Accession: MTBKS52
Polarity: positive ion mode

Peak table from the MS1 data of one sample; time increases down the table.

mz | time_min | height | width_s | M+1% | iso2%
142.991 | 15.12 | 4.8e1 | 16 | - | -
314.265 | 15.12 | 4.3e1 | 4 | - | -
554.391 | 15.12 | 3.3e1 | 8 | - | -
467.252 | 15.12 | 2.5e1 | 8 | - | -
970.522 | 15.12 | 1.7e1 | 7 | - | -
676.613 | 15.12 | 1.7e1 | 5 | - | -
182.964 | 15.13 | 8.3e1 | 9 | - | -
115.971 | 15.13 | 6.1e1 | 8 | - | -
144.987 | 15.13 | 5.2e1 | 4 | - | -
515.314 | 15.13 | 4.6e1 | 4 | - | -
634.576 | 15.13 | 3.6e1 | 8 | - | -
494.437 | 15.13 | 2.9e1 | 10 | 80 | -
596.568 | 15.13 | 2.8e1 | 4 | - | -
468.431 | 15.13 | 2.6e1 | 8 | - | -
658.577 | 15.13 | 2.1e1 | 4 | - | -
678.628 | 15.13 | 1.7e1 | 5 | - | -
109.521 | 15.13 | 1.5e1 | 4 | - | -
113.969 | 15.14 | 5.0e1 | 13 | - | -
506.439 | 15.14 | 3.1e1 | 4 | - | -
302.959 | 15.14 | 1.9e1 | 5 | - | -
688.622 | 15.14 | 1.7e1 | 7 | - | -
522.472 | 15.15 | 5.2e1 | 12 | - | -
590.519 | 15.15 | 4.2e1 | 4 | - | -
539.160 | 15.15 | 3.6e1 | 4 | 52 | -
141.959 | 15.15 | 6.6e1 | 3 | - | -
114.019 | 15.15 | 3.0e1 | 35 | - | -
453.756 | 15.15 | 2.9e1 | 5 | - | -
447.229 | 15.15 | 2.3e1 | 8 | - | -
533.451 | 15.15 | 1.6e1 | 4 | - | -
284.900 | 15.16 | 4.5e1 | 9 | - | -
496.455 | 15.16 | 3.7e1 | 6 | - | -
600.372 | 15.16 | 3.6e1 | 6 | - | -
646.580 | 15.16 | 2.7e1 | 3 | - | -
581.551 | 15.16 | 1.7e1 | 7 | - | -
223.987 | 15.17 | 5.2e1 | 9 | - | -
101.015 | 15.17 | 3.8e1 | 35 | - | -
554.524 | 15.17 | 3.4e1 | 5 | - | -
112.973 | 15.17 | 2.0e1 | 6 | - | -
495.438 | 15.17 | 1.8e1 | 4 | - | -
670.573 | 15.17 | 1.5e1 | 3 | - | -
552.513 | 15.18 | 4.3e1 | 10 | - | -
660.594 | 15.18 | 2.6e1 | 8 | - | -
465.229 | 15.18 | 2.6e1 | 5 | - | -
690.598 | 15.18 | 2.5e1 | 3 | - | -
602.526 | 15.18 | 2.3e1 | 5 | - | -
715.148 | 15.18 | 2.1e1 | 6 | - | -
642.426 | 15.18 | 1.6e1 | 6 | - | -
773.456 | 15.18 | 1.5e1 | 4 | - | -
548.486 | 15.19 | 4.9e1 | 4 | - | -
536.484 | 15.19 | 4.6e1 | 15 | - | -
634.584 | 15.19 | 3.9e1 | 4 | - | -
245.877 | 15.19 | 3.6e1 | 6 | - | -
537.489 | 15.19 | 2.8e1 | 8 | - | -
572.475 | 15.19 | 2.0e1 | 5 | - | -
566.535 | 15.20 | 5.8e1 | 4 | - | -
617.369 | 15.20 | 2.3e1 | 6 | - | -
553.506 | 15.20 | 2.0e1 | 6 | - | -
165.990 | 15.20 | 4.9e1 | 23 | - | -
580.539 | 15.20 | 3.5e1 | 6 | - | -
604.535 | 15.20 | 3.1e1 | 5 | - | -
660.604 | 15.20 | 2.5e1 | 6 | - | -
516.316 | 15.20 | 2.2e1 | 4 | - | -
601.389 | 15.20 | 2.1e1 | 9 | - | -
543.172 | 15.20 | 1.5e1 | 4 | - | -
453.761 | 15.21 | 3.0e1 | 4 | - | -
494.786 | 15.21 | 2.0e1 | 3 | - | -
635.579 | 15.21 | 1.7e1 | 7 | - | -
186.978 | 15.22 | 6.9e1 | 27 | - | -
510.471 | 15.22 | 4.1e1 | 8 | - | -
636.591 | 15.22 | 3.6e1 | 6 | - | -
296.124 | 15.22 | 3.1e1 | 4 | - | -
560.476 | 15.22 | 2.9e1 | 4 | - | -
647.593 | 15.22 | 1.9e1 | 7 | - | -
548.476 | 15.23 | 5.3e1 | 5 | - | -
245.873 | 15.23 | 3.6e1 | 10 | - | -
824.492 | 15.23 | 3.1e1 | 5 | - | -
273.620 | 15.23 | 2.5e1 | 3 | - | -
468.440 | 15.23 | 1.6e1 | 4 | - | -
829.434 | 15.24 | 8.9e1 | 4 | - | -
145.958 | 15.24 | 5.5e1 | 31 | - | -
600.512 | 15.24 | 2.3e1 | 4 | - | -
256.910 | 15.24 | 2.0e1 | 7 | - | -
338.326 | 15.24 | 1.6e1 | 3 | - | -
603.379 | 15.24 | 1.5e1 | 5 | - | -
830.450 | 15.25 | 5.3e1 | 3 | - | -
536.488 | 15.25 | 4.8e1 | 7 | - | -
101.513 | 15.25 | 4.5e1 | 38 | - | -
591.530 | 15.25 | 3.1e1 | 4 | - | -
539.505 | 15.25 | 3.1e1 | 7 | - | -
531.227 | 15.25 | 2.5e1 | 6 | - | -
563.507 | 15.25 | 2.4e1 | 4 | - | -
482.446 | 15.25 | 2.1e1 | 3 | - | -
115.968 | 15.26 | 6.1e1 | 11 | - | -
550.495 | 15.26 | 5.5e1 | 16 | - | -
648.596 | 15.26 | 3.7e1 | 6 | - | -
632.565 | 15.26 | 3.2e1 | 9 | - | -
532.442 | 15.26 | 2.7e1 | 5 | - | -
607.567 | 15.26 | 2.5e1 | 4 | - | -
586.496 | 15.26 | 2.3e1 | 4 | - | -
471.296 | 15.26 | 6.2e1 | 9 | - | -
117.966 | 15.26 | 2.7e1 | 14 | - | -
163.992 | 15.26 | 1.7e1 | 11 | - | -
506.221 | 15.26 | 1.6e1 | 10 | - | -
110.022 | 15.27 | 6.4e1 | 49 | - | -
100.964 | 15.27 | 2.3e1 | 4 | - | -
635.601 | 15.27 | 2.1e1 | 6 | - | -
524.491 | 15.28 | 5.3e1 | 6 | - | -
546.463 | 15.28 | 3.3e1 | 6 | - | -
579.516 | 15.28 | 2.7e1 | 8 | - | -
581.540 | 15.28 | 2.2e1 | 6 | - | -
436.339 | 15.28 | 1.8e1 | 4 | - | -
109.525 | 15.28 | 1.5e1 | 7 | - | -
552.507 | 15.29 | 5.8e1 | 5 | - | -
568.549 | 15.29 | 3.5e1 | 2 | - | -
532.453 | 15.29 | 2.6e1 | 14 | - | -
393.181 | 15.30 | 8.4e1 | 3 | - | -
625.217 | 15.30 | 6.1e1 | 4 | - | -
113.968 | 15.30 | 4.6e1 | 23 | - | -
357.281 | 15.30 | 3.6e1 | 4 | - | -
574.489 | 15.30 | 3.4e1 | 8 | - | -
647.154 | 15.30 | 3.0e1 | 5 | - | -
167.985 | 15.30 | 1.9e1 | 11 | - | -
641.209 | 15.31 | 6.2e1 | 4 | - | -
538.495 | 15.31 | 5.5e1 | 8 | - | -
559.093 | 15.31 | 5.1e1 | 4 | - | -
715.138 | 15.31 | 2.9e1 | 3 | - | -
602.527 | 15.31 | 2.8e1 | 6 | - | -
554.398 | 15.31 | 2.2e1 | 4 | - | -
609.566 | 15.31 | 2.0e1 | 6 | - | -
545.348 | 15.31 | 2.0e1 | 4 | - | -
522.470 | 15.31 | 5.2e1 | 15 | - | -
423.291 | 15.31 | 4.9e1 | 3 | - | -
265.241 | 15.31 | 4.4e1 | 4 | - | -
158.965 | 15.31 | 3.1e1 | 6 | - | -
637.209 | 15.31 | 2.7e1 | 2 | - | -
968.500 | 15.31 | 2.2e1 | 5 | - | -
470.442 | 15.31 | 1.6e1 | 3 | - | -
601.520 | 15.31 | 1.6e1 | 4 | - | -
592.533 | 15.32 | 5.7e1 | 8 | - | -
526.498 | 15.32 | 3.8e1 | 3 | 45 | -
114.022 | 15.32 | 3.3e1 | 5 | - | -
579.526 | 15.32 | 2.8e1 | 6 | - | -
684.596 | 15.32 | 1.9e1 | 5 | - | -
534.468 | 15.33 | 5.0e1 | 5 | - | -
658.569 | 15.33 | 2.7e1 | 7 | - | -
465.244 | 15.33 | 2.1e1 | 2 | - | -
182.962 | 15.34 | 7.9e1 | 9 | - | -
548.484 | 15.34 | 5.8e1 | 9 | - | -
144.987 | 15.34 | 5.1e1 | 5 | - | -
554.529 | 15.34 | 4.9e1 | 8 | - | -
146.984 | 15.34 | 3.4e1 | 6 | - | -
676.624 | 15.34 | 2.1e1 | 6 | - | -
337.260 | 15.34 | 2.1e1 | 6 | - | -
531.244 | 15.34 | 1.9e1 | 4 | - | -
575.501 | 15.34 | 1.7e1 | 5 | - | -
616.533 | 15.35 | 3.9e1 | 9 | - | -
494.441 | 15.35 | 2.9e1 | 10 | - | -
270.272 | 15.35 | 2.8e1 | 5 | - | -
652.640 | 15.35 | 1.7e1 | 7 | - | -
427.281 | 15.36 | 7.4e1 | 10 | - | -
632.568 | 15.36 | 3.9e1 | 4 | - | -
828.456 | 15.36 | 3.2e1 | 4 | - | -
660.594 | 15.36 | 3.0e1 | 8 | - | -
621.571 | 15.36 | 2.2e1 | 5 | - | -
584.568 | 15.36 | 1.6e1 | 6 | - | -
610.575 | 15.37 | 3.1e1 | 5 | - | -
492.425 | 15.37 | 1.9e1 | 9 | - | -
186.974 | 15.37 | 7.1e1 | 5 | - | -
558.475 | 15.37 | 3.0e1 | 10 | - | -
593.533 | 15.37 | 2.6e1 | 6 | - | -
649.595 | 15.37 | 2.5e1 | 4 | - | -
619.563 | 15.37 | 2.3e1 | 3 | - | -
586.478 | 15.37 | 1.7e1 | 4 | - | -
505.223 | 15.38 | 4.7e1 | 12 | - | -
534.483 | 15.38 | 3.2e1 | 3 | - | -
577.526 | 15.38 | 2.2e1 | 11 | - | -
672.587 | 15.38 | 1.9e1 | 7 | - | -
520.448 | 15.39 | 3.2e1 | 7 | - | -
624.597 | 15.39 | 2.9e1 | 7 | - | -
313.892 | 15.39 | 2.6e1 | 11 | - | -
572.486 | 15.39 | 2.5e1 | 11 | - | -
521.461 | 15.39 | 1.9e1 | 5 | - | -
686.596 | 15.39 | 1.8e1 | 4 | - | -
576.506 | 15.40 | 5.1e1 | 10 | - | -
515.322 | 15.40 | 2.7e1 | 5 | - | -
647.593 | 15.40 | 2.5e1 | 6 | - | -
100.961 | 15.40 | 2.1e1 | 8 | - | -
674.624 | 15.40 | 2.1e1 | 4 | - | -
535.467 | 15.40 | 2.0e1 | 4 | - | -
645.576 | 15.40 | 1.8e1 | 4 | - | -
524.485 | 15.41 | 6.2e1 | 21 | - | -
142.995 | 15.41 | 4.4e1 | 6 | - | -
651.604 | 15.41 | 2.0e1 | 2 | - | -
538.506 | 15.42 | 6.3e1 | 8 | - | -
536.480 | 15.42 | 6.0e1 | 13 | - | -
596.575 | 15.42 | 4.0e1 | 5 | - | -
551.507 | 15.42 | 3.6e1 | 5 | - | -
616.536 | 15.42 | 3.4e1 | 4 | - | -
676.616 | 15.42 | 2.7e1 | 5 | - | -
518.434 | 15.42 | 2.7e1 | 4 | - | -
